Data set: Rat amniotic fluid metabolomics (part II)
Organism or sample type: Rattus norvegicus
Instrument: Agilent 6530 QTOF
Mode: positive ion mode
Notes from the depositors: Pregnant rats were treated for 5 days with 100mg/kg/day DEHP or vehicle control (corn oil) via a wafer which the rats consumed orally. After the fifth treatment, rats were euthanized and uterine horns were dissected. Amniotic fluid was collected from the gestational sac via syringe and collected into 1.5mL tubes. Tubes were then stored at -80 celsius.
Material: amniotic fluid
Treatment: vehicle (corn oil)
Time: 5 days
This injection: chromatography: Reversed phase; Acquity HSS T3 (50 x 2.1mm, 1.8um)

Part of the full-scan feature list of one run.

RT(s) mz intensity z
1132 135.117 7.7e3 1
1132 174.105 3.4e3 -
1132 145.087 2.8e3 -
1132 121.097 2.5e3 -
1132 95.087 2.0e3 -
1132 223.206 1.2e4 1
1132 256.228 9.0e3 1
1132 153.127 5.6e3 -
1132 311.232 5.4e3 -
1132 97.982 4.6e3 -
1132 265.164 2.9e3 1
1132 167.137 1.9e3 -
1133 153.592 6.2e3 1
1135 252.130 3.2e3 -
1136 581.301 7.2e3 1
1136 140.994 4.6e3 -
1136 461.326 2.5e3 1
1137 479.338 8.0e3 1
1137 319.197 3.5e3 -
1138 97.971 4.5e3 -
1138 144.983 2.8e3 -
1138 252.635 2.7e3 -
1138 252.638 1.9e3 -
1138 466.318 1.9e3 1
1139 265.179 4.8e3 -
1139 315.156 2.3e3 -
1139 143.029 2.5e3 -
1140 251.165 3.9e3 -
1140 283.189 6.3e3 -
1142 347.183 2.5e3 1
1142 136.038 2.0e3 -
1143 143.031 3.8e3 -
1144 243.135 2.0e3 -
1144 365.277 4.0e3 -
1144 503.336 1.9e3 -
1145 343.296 6.4e3 1
1147 135.117 6.7e3 1
1147 142.028 2.9e3 -
1147 223.206 1.2e4 1
1147 153.127 5.2e3 1
